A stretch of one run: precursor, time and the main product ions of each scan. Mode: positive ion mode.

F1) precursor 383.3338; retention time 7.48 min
mzs <- c(59.063, 88.114, 115.074, 116.083, 135.110, 149.021, 150.025, 151.028, 173.117, 175.132, 203.124, 205.085, 207.087, 231.149, 231.167, 232.158, 251.037, 251.050, 281.168, 301.141, 307.215, 324.197, 324.233, 324.310, 324.330, 337.227, 347.244, 365.213, 365.230, 365.276, 365.318, 366.210, 380.265, 380.288, 380.374, 383.328)
intensities <- c(42, 35, 36, 30, 39, 86, 73, 107, 68, 28, 61, 37, 44, 39, 52, 28, 29, 68, 121, 694, 57, 104, 107, 37, 145, 85, 41, 35, 46, 35, 28, 28, 193, 51, 58, 999)

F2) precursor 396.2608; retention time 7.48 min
mzs <- c(59.060, 87.048, 101.061, 118.125, 149.022, 150.031, 151.026, 159.064, 175.134, 203.126, 231.157, 281.169, 300.196, 301.140, 324.232, 324.320, 351.236, 363.312, 365.225, 380.251, 380.291, 380.385, 382.251, 382.271, 382.295, 383.139, 383.294, 383.330, 396.259)
intensities <- c(45, 42, 94, 53, 42, 44, 39, 35, 31, 33, 88, 55, 34, 570, 65, 81, 37, 41, 38, 32, 103, 64, 170, 98, 165, 56, 55, 999, 345)

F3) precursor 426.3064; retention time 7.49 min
mzs <- c(59.052, 87.045, 101.059, 131.071, 159.066, 159.099, 175.130, 203.124, 207.090, 217.141, 231.156, 233.174, 289.206, 301.143, 305.192, 307.208, 324.197, 324.225, 324.313, 337.214, 363.223, 365.260, 379.235, 380.227, 380.286, 382.243, 382.285, 382.313, 383.152, 383.279, 383.329, 385.243, 396.261, 409.243, 409.282, 426.304)
intensities <- c(55, 44, 222, 37, 43, 61, 96, 111, 38, 151, 91, 37, 69, 717, 56, 59, 35, 45, 68, 44, 37, 41, 62, 56, 58, 161, 315, 56, 70, 56, 999, 47, 526, 40, 618, 599)

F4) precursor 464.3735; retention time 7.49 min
mzs <- c(74.098, 199.048, 217.147, 233.170, 301.139, 324.186, 324.335, 351.238, 359.186, 380.260, 380.287, 382.226, 382.248, 382.276, 382.298, 382.319, 383.190, 383.328, 396.260, 409.237, 409.280, 426.198, 426.231, 426.255, 426.305, 426.372)
intensities <- c(483, 35, 41, 58, 259, 35, 31, 35, 31, 36, 35, 68, 69, 65, 71, 35, 49, 692, 306, 39, 546, 57, 57, 115, 999, 38)

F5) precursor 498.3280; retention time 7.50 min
mzs <- c(59.052, 87.045, 101.061, 115.077, 165.087, 173.116, 175.130, 203.127, 231.158, 301.144, 307.217, 380.270, 382.245, 382.277, 382.308, 383.207, 383.245, 383.328, 396.250, 396.273, 396.296, 409.248, 409.283, 409.305, 426.232, 426.266, 426.302, 463.325, 463.365, 464.218, 464.256, 464.301, 464.329, 464.370, 481.289, 498.334)
intensities <- c(37, 60, 23, 49, 37, 54, 60, 72, 44, 141, 26, 70, 27, 82, 27, 21, 37, 286, 147, 66, 43, 84, 280, 48, 22, 87, 414, 23, 36, 23, 67, 100, 57, 299, 32, 999)

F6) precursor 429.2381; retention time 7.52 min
mzs <- c(175.131, 233.176, 273.167, 302.149, 367.269, 384.220, 384.297, 384.334, 429.242)
intensities <- c(108, 75, 794, 163, 999, 42, 353, 486, 455)

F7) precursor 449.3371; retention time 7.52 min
mzs <- c(59.063, 273.166, 367.270, 384.293, 384.334, 429.240, 429.313, 449.340)
intensities <- c(999, 114, 159, 45, 96, 148, 46, 457)

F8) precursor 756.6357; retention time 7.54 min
mzs <- c(449.337, 483.367, 512.344, 512.503, 579.535, 601.517, 699.496, 721.598, 756.636)
intensities <- c(71, 73, 42, 246, 208, 264, 999, 43, 105)

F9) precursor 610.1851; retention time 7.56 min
mzs <- c(301.141, 355.070, 478.393, 548.874, 550.629, 610.177)
intensities <- c(838, 126, 197, 30, 999, 219)

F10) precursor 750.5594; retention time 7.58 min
mzs <- c(88.113, 721.510, 748.163, 750.559)
intensities <- c(105, 104, 17, 999)

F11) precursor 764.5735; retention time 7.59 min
mzs <- c(102.128, 579.535, 607.392, 663.455, 750.561, 764.573)
intensities <- c(105, 188, 13, 44, 358, 999)

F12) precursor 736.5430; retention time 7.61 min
mzs <- c(74.098, 366.263, 413.268, 425.311, 442.331, 495.265, 497.273, 498.272, 551.324, 551.507, 553.325, 554.341, 593.513, 607.397, 609.408, 610.387, 610.414, 663.448, 666.465, 666.661, 701.411, 701.488, 701.522, 701.572, 708.514, 719.570, 734.197, 736.545)
intensities <- c(140, 34, 372, 51, 23, 33, 17, 15, 28, 15, 14, 19, 17, 34, 18, 30, 29, 86, 137, 16, 463, 33, 17, 21, 259, 14, 15, 999)

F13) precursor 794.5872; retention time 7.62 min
mzs <- c(132.138, 184.074, 736.546, 790.636, 791.640, 794.581)
intensities <- c(219, 225, 61, 768, 999, 158)

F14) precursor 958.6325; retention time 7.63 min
mzs <- c(143.117, 143.154, 184.076, 414.270, 663.454, 680.494, 736.533, 790.629, 791.634, 794.590, 794.618, 805.555)
intensities <- c(35, 68, 48, 45, 142, 96, 40, 821, 999, 190, 83, 41)

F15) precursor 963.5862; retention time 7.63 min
mzs <- c(301.142, 607.397, 663.458, 680.482, 685.433, 736.544, 790.635, 791.626, 794.590, 805.595, 958.621, 963.588)
intensities <- c(51, 35, 406, 119, 770, 58, 730, 999, 278, 63, 49, 541)

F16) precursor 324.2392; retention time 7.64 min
mzs <- c(57.036, 59.051, 69.076, 87.047, 87.081, 97.062, 101.056, 101.094, 115.074, 117.090, 131.066, 132.097, 145.084, 157.117, 173.118, 191.121, 251.195, 271.194, 279.168, 279.185, 289.195, 307.177, 307.221, 307.263, 324.242)
intensities <- c(274, 793, 83, 481, 62, 109, 380, 89, 999, 264, 127, 51, 107, 84, 497, 184, 106, 110, 186, 111, 335, 117, 117, 39, 80)

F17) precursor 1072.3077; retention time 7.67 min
mzs <- c(184.072, 299.062, 355.070, 359.028, 371.098, 429.088, 445.120, 503.105, 519.138, 577.123, 579.534, 694.535, 754.542, 787.528, 787.562, 787.667, 813.620, 813.681, 1037.275, 1072.309)
intensities <- c(77, 41, 138, 29, 195, 99, 118, 51, 24, 13, 326, 63, 20, 34, 20, 107, 134, 435, 95, 999)

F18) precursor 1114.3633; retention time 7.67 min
mzs <- c(59.063, 355.069, 359.031, 371.101, 429.089, 445.121, 503.107, 579.535, 787.667, 813.611, 813.682, 1037.281, 1072.306)
intensities <- c(32, 90, 31, 118, 73, 77, 38, 87, 45, 36, 167, 94, 999)

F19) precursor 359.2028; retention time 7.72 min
mzs <- c(84.080, 128.959, 219.068, 301.135, 337.215, 342.082, 342.102)
intensities <- c(42, 52, 45, 105, 999, 84, 56)

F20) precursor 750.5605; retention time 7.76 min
mzs <- c(88.113, 607.566, 609.564, 663.453, 721.503, 748.587, 750.560)
intensities <- c(97, 542, 103, 19, 112, 321, 999)

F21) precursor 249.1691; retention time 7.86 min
mzs <- c(57.034, 58.068, 59.054, 84.079, 115.072, 115.085, 118.125, 118.972, 121.061, 124.087, 128.955, 132.138, 133.105, 137.062, 150.067, 161.094, 165.069, 166.132, 179.097, 189.079, 193.123, 197.125, 206.998, 207.132, 231.089, 231.152, 232.166)
intensities <- c(33, 35, 57, 48, 118, 49, 67, 40, 40, 192, 39, 999, 74, 40, 45, 47, 83, 448, 92, 51, 163, 52, 53, 93, 56, 35, 42)

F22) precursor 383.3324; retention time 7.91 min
mzs <- c(59.064, 145.094, 149.023, 157.101, 195.121, 205.086, 279.095, 279.158, 301.142, 337.223, 354.253, 363.315, 365.321, 366.208, 380.220, 380.276, 380.348, 383.331)
intensities <- c(13, 13, 30, 13, 13, 14, 18, 14, 418, 105, 105, 20, 19, 16, 25, 188, 15, 999)

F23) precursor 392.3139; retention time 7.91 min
mzs <- c(71.087, 149.023, 150.026, 167.034, 168.037, 279.159, 280.162, 301.142, 383.332)
intensities <- c(38, 999, 492, 162, 81, 42, 70, 80, 235)

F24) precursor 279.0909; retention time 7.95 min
mzs <- c(121.029, 149.023, 205.086)
intensities <- c(96, 999, 143)

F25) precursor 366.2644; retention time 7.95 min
mzs <- c(88.113, 149.024, 366.264)
intensities <- c(999, 200, 144)

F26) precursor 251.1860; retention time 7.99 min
mzs <- c(57.034, 59.051, 117.089, 121.028, 139.041, 149.022, 149.059, 168.147, 175.133, 177.051, 205.083, 205.119, 209.103, 209.140, 233.115, 233.173, 251.184)
intensities <- c(45, 454, 63, 147, 44, 985, 158, 32, 109, 159, 43, 87, 30, 38, 150, 34, 999)

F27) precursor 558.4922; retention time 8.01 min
mzs <- c(59.052, 149.022, 161.133, 175.133, 233.172, 251.047, 251.131, 251.185, 291.159, 291.218, 349.254, 369.351, 523.468, 541.395)
intensities <- c(43, 70, 39, 173, 129, 31, 41, 224, 35, 63, 32, 999, 77, 520)

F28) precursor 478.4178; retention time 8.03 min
mzs <- c(88.112, 468.320)
intensities <- c(999, 132)

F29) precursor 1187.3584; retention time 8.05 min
mzs <- c(59.062, 299.064, 355.072, 359.028, 371.102, 429.090, 445.119, 503.105, 684.201, 1111.292, 1146.325, 1147.334, 1187.354)
intensities <- c(31, 35, 121, 84, 117, 181, 93, 37, 702, 109, 999, 58, 836)

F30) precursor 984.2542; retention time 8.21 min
mzs <- c(299.063, 355.070, 356.073, 357.071, 359.030, 371.102, 372.103, 373.095, 429.089, 445.122, 447.118, 633.508, 982.259, 984.262)
intensities <- c(60, 179, 34, 31, 57, 266, 48, 78, 116, 168, 57, 123, 999, 839)

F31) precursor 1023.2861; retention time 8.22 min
mzs <- c(59.062, 299.064, 355.070, 357.071, 371.101, 372.103, 373.097, 429.088, 445.117, 447.114, 633.511, 982.263, 984.254, 1023.281)
intensities <- c(44, 35, 72, 33, 107, 43, 59, 35, 61, 44, 44, 364, 999, 650)

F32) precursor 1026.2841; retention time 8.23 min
mzs <- c(59.062, 371.102, 633.506, 982.260, 984.258, 1023.289, 1026.287)
intensities <- c(38, 36, 45, 261, 624, 999, 560)

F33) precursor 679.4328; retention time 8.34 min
mzs <- c(399.116, 455.180, 511.243, 567.306, 581.542, 623.369, 679.427)
intensities <- c(31, 110, 783, 337, 74, 349, 999)

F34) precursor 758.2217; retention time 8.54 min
mzs <- c(149.044, 167.055, 221.084, 225.042, 239.094, 281.051, 285.010, 295.102, 299.061, 341.018, 344.976, 355.069, 359.028, 415.036, 429.088, 503.108, 568.564, 741.195, 755.808, 758.222)
intensities <- c(8, 6, 8, 11, 23, 24, 5, 7, 128, 10, 10, 48, 59, 49, 82, 121, 33, 6, 6, 999)

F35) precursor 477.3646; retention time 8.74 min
mzs <- c(59.062, 86.072, 88.114, 133.085, 149.021, 177.113, 183.062, 199.143, 301.142, 387.203, 387.224, 387.243, 391.282, 442.318, 442.337, 445.237, 460.260, 460.287, 460.319)
intensities <- c(999, 107, 93, 76, 90, 66, 45, 70, 171, 130, 130, 146, 98, 346, 208, 69, 141, 812, 71)

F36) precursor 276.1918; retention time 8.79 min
mzs <- c(57.072, 161.095, 164.069, 174.972, 176.023, 177.127, 178.123, 203.107, 217.158, 218.151, 220.132, 233.189, 234.185, 241.145, 259.163, 259.194, 276.195)
intensities <- c(33, 127, 60, 35, 41, 89, 66, 60, 79, 37, 178, 144, 999, 34, 67, 34, 829)

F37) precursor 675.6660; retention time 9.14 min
mzs <- c(360.352, 640.629, 658.640, 675.667)
intensities <- c(500, 999, 54, 265)

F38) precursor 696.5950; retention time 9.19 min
mzs <- c(360.352, 581.541, 640.630, 696.595)
intensities <- c(112, 60, 629, 999)

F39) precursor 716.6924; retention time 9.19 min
mzs <- c(59.062, 581.542, 640.627, 696.597, 716.694)
intensities <- c(327, 77, 179, 999, 898)

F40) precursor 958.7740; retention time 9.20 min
mzs <- c(301.141, 680.622, 696.598, 716.694, 958.777)
intensities <- c(305, 999, 63, 136, 355)

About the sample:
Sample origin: Mus musculus
Method: QTOF positive mode
Run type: standard
Material: lipid standards
Dataset: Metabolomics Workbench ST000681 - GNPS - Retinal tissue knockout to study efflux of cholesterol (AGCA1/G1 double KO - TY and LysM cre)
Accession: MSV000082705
